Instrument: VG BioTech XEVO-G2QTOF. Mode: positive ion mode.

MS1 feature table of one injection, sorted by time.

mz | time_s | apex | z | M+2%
163.940 | 4 | 4.2e2 | - | -
96.960 | 6 | 3.3e2 | - | -
145.928 | 6 | 4.3e2 | - | -
159.969 | 7 | 3.8e2 | - | -
159.965 | 7 | 4.3e2 | - | -
143.958 | 8 | 5.2e2 | - | -
159.968 | 8 | 4.0e2 | - | -
163.940 | 9 | 5.0e2 | - | -
139.964 | 9 | 3.6e2 | - | -
158.001 | 10 | 3.2e2 | - | -
159.966 | 10 | 4.4e2 | - | -
142.960 | 10 | 3.2e2 | - | -
97.968 | 11 | 4.1e2 | - | -
135.951 | 11 | 3.4e2 | - | -
96.960 | 11 | 3.4e2 | - | -
145.931 | 11 | 3.7e2 | - | -
143.959 | 12 | 4.9e2 | - | -
117.938 | 12 | 3.6e2 | - | -
159.963 | 12 | 3.5e2 | - | -
107.950 | 13 | 3.2e2 | - | -
158.003 | 14 | 3.4e2 | - | -
96.960 | 14 | 3.4e2 | - | -
142.962 | 14 | 3.2e2 | - | -
143.958 | 15 | 5.2e2 | - | -
139.961 | 16 | 3.2e2 | - | -
113.963 | 17 | 7.0e2 | - | -
163.939 | 18 | 6.5e2 | 1 | -
107.949 | 19 | 4.2e2 | - | -
97.968 | 19 | 3.8e2 | - | -
159.969 | 20 | 4.2e2 | - | -
113.966 | 20 | 3.6e2 | - | -
96.960 | 21 | 4.0e2 | - | -
159.967 | 22 | 3.7e2 | - | -
113.963 | 24 | 6.1e2 | - | -
158.001 | 25 | 3.6e2 | - | -
163.935 | 26 | 5.3e2 | - | -
182.984 | 26 | 4.6e2 | - | -
142.959 | 26 | 3.2e2 | - | -
96.960 | 27 | 3.3e2 | - | -
113.963 | 27 | 5.6e2 | - | -
159.966 | 27 | 4.3e2 | - | -
184.987 | 28 | 3.4e2 | - | -
139.962 | 28 | 3.9e2 | - | -
143.958 | 28 | 5.4e2 | 1 | -
182.982 | 29 | 3.7e2 | - | -
117.934 | 29 | 5.1e2 | - | -
163.943 | 29 | 3.2e2 | - | -
182.985 | 29 | 3.9e2 | - | -
145.930 | 30 | 4.3e2 | - | -
143.957 | 31 | 4.0e2 | - | -
113.961 | 31 | 4.4e2 | - | -
186.957 | 31 | 6.4e2 | - | -
107.950 | 31 | 3.1e2 | - | -
182.986 | 32 | 3.8e2 | - | -
143.960 | 32 | 3.7e2 | - | -
143.958 | 32 | 4.2e2 | - | -
159.965 | 33 | 3.8e2 | - | -
163.941 | 38 | 5.4e2 | - | -
182.985 | 38 | 5.3e2 | - | -
159.967 | 39 | 3.8e2 | - | -
96.961 | 39 | 3.6e2 | - | -
163.940 | 40 | 5.4e2 | 1 | -
97.968 | 40 | 3.1e2 | - | -
145.929 | 40 | 4.4e2 | - | -
110.011 | 41 | 4.2e2 | - | -
143.957 | 41 | 4.1e2 | - | -
232.924 | 42 | 3.4e2 | - | -
231.918 | 43 | 3.3e2 | - | -
68.984 | 43 | 5.2e2 | - | -
314.950 | 43 | 4.8e2 | - | -
286.959 | 43 | 7.7e2 | - | -
203.974 | 43 | 5.7e2 | - | -
107.000 | 43 | 5.7e2 | - | -
638.903 | 43 | 3.3e2 | - | -
73.532 | 43 | 8.4e2 | - | -
228.966 | 43 | 3.3e2 | - | -
299.900 | 43 | 3.1e2 | - | -
263.935 | 44 | 4.1e2 | - | -
82.013 | 44 | 6.8e2 | - | -
413.874 | 44 | 5.0e2 | - | -
140.961 | 44 | 4.8e2 | - | -
386.928 | 44 | 3.7e2 | - | -
242.915 | 44 | 4.7e2 | - | -
288.955 | 44 | 3.9e2 | - | -
88.990 | 44 | 7.5e2 | - | -
524.901 | 44 | 5.2e2 | - | -
66.018 | 44 | 4.6e2 | - | -
243.998 | 44 | 3.2e2 | - | -
255.939 | 44 | 4.4e2 | - | -
106.004 | 44 | 4.3e2 | - | -
157.015 | 44 | 4.2e2 | - | -
228.970 | 44 | 3.7e2 | 1 | -
385.927 | 44 | 7.0e2 | - | -
94.045 | 44 | 6.9e2 | - | -
231.916 | 44 | 4.8e2 | - | -
497.906 | 44 | 3.4e2 | - | -
354.934 | 44 | 3.3e2 | - | -
297.945 | 44 | 3.2e2 | - | -
315.957 | 44 | 3.2e2 | - | -
115.988 | 44 | 8.2e2 | - | -
314.954 | 44 | 7.2e2 | - | -
219.985 | 44 | 4.4e2 | - | -
612.880 | 44 | 3.7e2 | - | -
243.002 | 44 | 3.7e2 | - | -
452.901 | 44 | 3.4e2 | - | -
214.913 | 44 | 3.2e2 | - | -
87.994 | 44 | 7.1e2 | - | -
412.920 | 44 | 6.2e2 | - | -
413.868 | 44 | 5.1e2 | - | -
271.946 | 44 | 4.4e2 | - | -
386.916 | 44 | 3.7e2 | - | -
158.959 | 44 | 3.5e2 | - | -
643.881 | 44 | 3.3e2 | - | -
610.886 | 44 | 3.1e2 | - | -
203.971 | 45 | 8.3e2 | - | -
296.940 | 45 | 6.2e2 | - | -
411.927 | 45 | 5.2e2 | - | -
526.902 | 45 | 4.2e2 | - | -
272.939 | 45 | 4.2e2 | - | -
158.012 | 45 | 3.7e2 | - | -
265.934 | 45 | 3.3e2 | - | -
240.955 | 45 | 3.2e2 | - | -
296.944 | 45 | 7.4e2 | - | -
265.928 | 45 | 4.2e2 | - | -
524.888 | 45 | 3.2e2 | - | -
151.949 | 45 | 4.3e2 | - | -
525.916 | 45 | 3.1e2 | - | -
638.891 | 45 | 6.5e2 | - | -
287.962 | 45 | 3.4e2 | - | -
299.892 | 45 | 3.3e2 | - | -
153.948 | 45 | 3.3e2 | - | -
244.945 | 45 | 3.3e2 | - | -
641.893 | 45 | 3.1e2 | - | -
134.993 | 45 | 4.4e2 | - | -
411.919 | 45 | 3.4e2 | - | -
240.917 | 46 | 5.0e2 | - | -
263.932 | 46 | 6.9e2 | - | -
242.914 | 46 | 4.6e2 | - | -
186.955 | 46 | 3.4e2 | - | -
413.876 | 46 | 3.3e2 | - | -
160.991 | 46 | 3.1e2 | - | -
203.920 | 46 | 3.8e2 | - | -
267.927 | 46 | 3.6e2 | - | -
84.959 | 46 | 3.4e2 | - | -
222.905 | 46 | 3.1e2 | - | -
149.952 | 46 | 7.5e2 | - | -
125.986 | 46 | 7.5e2 | - | -
198.939 | 46 | 7.1e2 | - | -
216.951 | 46 | 4.7e2 | - | -
82.016 | 46 | 4.2e2 | - | -
130.965 | 46 | 4.6e2 | - | -
286.956 | 46 | 3.8e2 | - | -
130.086 | 46 | 3.8e2 | - | -
146.164 | 47 | 8.5e2 | 1 | -
434.845 | 47 | 3.7e2 | - | -
324.861 | 47 | 4.5e2 | - | -
602.765 | 47 | 4.0e2 | - | -
742.657 | 47 | 3.1e2 | - | -
420.805 | 47 | 3.0e2 | - | -
910.584 | 47 | 4.9e2 | - | -
323.863 | 47 | 4.6e2 | - | -
742.677 | 47 | 4.5e2 | - | -
658.707 | 47 | 6.5e2 | - | -
572.738 | 47 | 3.6e2 | - | -
489.795 | 48 | 5.7e2 | - | -
574.754 | 48 | 6.0e2 | - | -
740.667 | 48 | 5.4e2 | - | -
826.630 | 48 | 3.6e2 | - | -
1020.535 | 48 | 3.3e2 | - | -
1062.503 | 48 | 4.1e2 | - | -
824.619 | 48 | 3.4e2 | - | -
1300.340 | 48 | 3.3e2 | - | -
1218.430 | 48 | 4.7e2 | - | -
1386.360 | 48 | 4.3e2 | - | -
1301.386 | 48 | 7.1e2 | - | -
920.557 | 48 | 6.1e2 | - | -
1215.438 | 48 | 6.1e2 | - | -
923.567 | 48 | 3.2e2 | - | -
1384.319 | 48 | 5.8e2 | - | -
1386.319 | 48 | 4.4e2 | 1 | -
1047.998 | 48 | 3.9e2 | - | -
1442.318 | 48 | 3.0e2 | - | -
879.566 | 49 | 6.8e2 | - | -
1382.337 | 49 | 5.7e2 | - | -
1088.504 | 49 | 4.2e2 | 1 | -
1385.020 | 49 | 3.4e2 | 3 | -
1356.371 | 49 | 3.3e2 | - | -
1302.375 | 49 | 8.3e2 | 1 | -
1088.478 | 49 | 6.5e2 | - | -
1004.513 | 49 | 6.3e2 | - | -
1048.998 | 49 | 5.3e2 | 2 | -
1172.427 | 49 | 4.5e2 | - | -
1176.461 | 49 | 3.8e2 | - | -
795.617 | 49 | 3.8e2 | - | -
1089.984 | 49 | 3.6e2 | - | -
1341.869 | 49 | 3.2e2 | - | -
1007.503 | 49 | 6.1e2 | 1 | -
1301.413 | 49 | 4.7e2 | - | -
123.927 | 49 | 4.6e2 | - | -
1341.383 | 49 | 4.5e2 | - | -
